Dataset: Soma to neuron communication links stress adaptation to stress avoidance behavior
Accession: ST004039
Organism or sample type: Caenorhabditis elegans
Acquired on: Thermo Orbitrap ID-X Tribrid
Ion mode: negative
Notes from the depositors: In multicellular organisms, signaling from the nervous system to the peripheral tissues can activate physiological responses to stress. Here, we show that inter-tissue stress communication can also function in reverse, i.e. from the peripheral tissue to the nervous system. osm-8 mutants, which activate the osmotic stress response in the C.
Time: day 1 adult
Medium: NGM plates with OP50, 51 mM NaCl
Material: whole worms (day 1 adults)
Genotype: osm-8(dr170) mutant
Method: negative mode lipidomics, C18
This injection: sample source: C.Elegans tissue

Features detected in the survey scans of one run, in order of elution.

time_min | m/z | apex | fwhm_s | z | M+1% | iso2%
10.94 | 523.2757 | 4.3e4 | 49 | - | - | -
10.94 | 565.2862 | 4.3e4 | 88 | - | - | -
10.94 | 457.3166 | 4.3e4 | 53 | - | - | -
10.94 | 448.2266 | 4.3e4 | 55 | - | - | -
10.94 | 439.3787 | 3.9e4 | 23 | - | - | -
10.94 | 402.2210 | 3.8e4 | 62 | - | - | -
10.94 | 593.3175 | 3.7e4 | 24 | - | - | -
10.94 | 535.2392 | 3.7e4 | 26 | - | - | -
10.94 | 445.1709 | 3.6e4 | 18 | - | - | -
10.96 | 840.5747 | 2.1e5 | 9 | 1 | 49 | -
10.96 | 493.2287 | 9.2e4 | 224 | - | - | -
10.96 | 325.2018 | 8.3e4 | 137 | - | - | -
10.96 | 577.2863 | 6.1e4 | 24 | - | - | -
10.96 | 509.2600 | 5.8e4 | 201 | - | - | -
10.96 | 315.2175 | 5.4e4 | 186 | - | - | -
10.96 | 299.0060 | 5.4e4 | 20 | - | - | -
10.96 | 605.3175 | 5.1e4 | 215 | - | - | -
10.96 | 325.3109 | 5.1e4 | 52 | - | - | -
10.96 | 543.2806 | 4.7e4 | 160 | - | - | -
10.96 | 479.2130 | 4.7e4 | 40 | - | - | -
10.96 | 433.1710 | 4.5e4 | 131 | - | - | -
10.96 | 425.2904 | 4.4e4 | 96 | - | - | -
10.96 | 485.3480 | 4.4e4 | 70 | - | - | -
10.96 | 258.1426 | 4.4e4 | 50 | - | - | -
10.96 | 603.3386 | 4.2e4 | 20 | - | - | -
10.96 | 401.2904 | 4.1e4 | 30 | - | - | -
10.96 | 575.2705 | 4.0e4 | 47 | - | - | -
10.96 | 288.1168 | 3.9e4 | 78 | - | - | -
10.96 | 478.2734 | 3.7e4 | 17 | - | - | -
10.96 | 416.2003 | 3.6e4 | 23 | - | - | -
10.96 | 605.2813 | 3.4e4 | 14 | - | - | -
10.99 | 477.2338 | 1.9e5 | 256 | - | - | -
10.99 | 948.5931 | 1.3e5 | 9 | 1 | 44 | -
10.99 | 651.2510 | 7.7e4 | 12 | - | - | -
10.99 | 591.3020 | 6.1e4 | 47 | - | - | -
10.99 | 551.2707 | 5.5e4 | 61 | - | - | -
10.99 | 477.1972 | 4.8e4 | 59 | - | - | -
10.99 | 357.2642 | 4.7e4 | 66 | - | - | -
10.99 | 393.1761 | 4.5e4 | 20 | - | - | -
10.99 | 483.3686 | 4.4e4 | 76 | - | - | -
10.99 | 446.2472 | 4.2e4 | 66 | - | - | -
10.99 | 305.0229 | 4.0e4 | 17 | - | - | -
10.99 | 543.3170 | 4.0e4 | 27 | - | - | -
10.99 | 647.3277 | 4.0e4 | 34 | - | - | -
10.99 | 415.1602 | 3.7e4 | 29 | - | - | -
10.99 | 294.1790 | 3.3e4 | 14 | - | - | -
11.01 | 431.2282 | 2.2e5 | 427 | - | - | -
11.01 | 739.5109 | 1.6e5 | 9 | - | - | -
11.01 | 695.4887 | 1.5e5 | 12 | 1 | 56 | -
11.01 | 405.1762 | 1.5e5 | 512 | - | - | -
11.01 | 519.2807 | 1.5e5 | 142 | - | - | -
11.01 | 791.5632 | 5.3e4 | 11 | - | - | -
11.01 | 529.3014 | 5.3e4 | 218 | - | - | -
11.01 | 469.3167 | 4.7e4 | 29 | - | - | -
11.01 | 405.2489 | 4.3e4 | 73 | - | - | -
11.01 | 547.2390 | 4.3e4 | 53 | - | - | -
11.01 | 603.3019 | 4.1e4 | 87 | - | - | -
11.01 | 383.3162 | 4.0e4 | 27 | - | - | -
11.01 | 499.2180 | 3.6e4 | 29 | - | - | -
11.04 | 475.2543 | 1.8e5 | 232 | - | - | -
11.04 | 311.2590 | 8.5e4 | 104 | - | - | -
11.04 | 335.1710 | 8.2e4 | 55 | - | - | -
11.04 | 559.2755 | 6.9e4 | 125 | - | - | -
11.04 | 397.2591 | 5.2e4 | 136 | - | - | -
11.04 | 455.3009 | 4.2e4 | 56 | - | - | -
11.04 | 376.2054 | 4.2e4 | 81 | - | - | -
11.04 | 353.3057 | 4.1e4 | 61 | - | - | -
11.04 | 451.2546 | 4.0e4 | 21 | - | - | -
11.04 | 281.1757 | 3.3e4 | 26 | - | - | -
11.04 | 436.2265 | 3.3e4 | 64 | - | - | -
11.06 | 806.5332 | 2.2e5 | 9 | 1 | 49 | -
11.06 | 699.4962 | 1.1e5 | 11 | - | - | -
11.06 | 473.2747 | 8.9e4 | 79 | - | - | -
11.06 | 341.2692 | 6.1e4 | 175 | - | - | -
11.06 | 561.3276 | 5.9e4 | 87 | - | - | -
11.06 | 331.2124 | 4.9e4 | 52 | - | - | -
11.06 | 471.2958 | 4.6e4 | 40 | - | - | -
11.06 | 513.2699 | 4.6e4 | 67 | - | - | -
11.06 | 429.2853 | 4.5e4 | 53 | - | - | -
11.06 | 455.3737 | 4.0e4 | 52 | - | - | -
11.06 | 492.2528 | 3.9e4 | 26 | - | - | -
11.09 | 881.5656 | 9.5e4 | 12 | 1 | 70 | -
11.09 | 864.5748 | 7.4e4 | 9 | 1 | 61 | -
11.09 | 471.2596 | 7.4e4 | 44 | - | - | -
11.09 | 547.3120 | 6.7e4 | 43 | - | - | -
11.09 | 1042.5963 | 6.6e4 | 12 | 1 | 70 | -
11.09 | 591.3384 | 5.8e4 | 189 | - | - | -
11.09 | 854.5472 | 4.9e4 | 14 | - | - | -
11.09 | 439.3060 | 4.7e4 | 23 | - | - | -
11.09 | 744.5537 | 4.7e4 | 6 | - | - | -
11.09 | 323.1498 | 4.6e4 | 96 | - | - | -
11.09 | 453.3580 | 4.2e4 | 38 | - | - | -
11.09 | 289.9981 | 4.1e4 | 26 | - | - | -
11.09 | 471.3322 | 4.0e4 | 23 | - | - | -
11.09 | 940.6059 | 3.9e4 | 8 | - | - | -
11.09 | 513.3428 | 3.4e4 | 23 | - | - | -
11.09 | 505.3014 | 3.3e4 | 21 | - | - | -
11.11 | 487.2180 | 7.1e4 | 111 | - | - | -
11.11 | 425.3268 | 7.1e4 | 101 | - | - | -
11.11 | 557.2962 | 4.7e4 | 107 | - | - | -
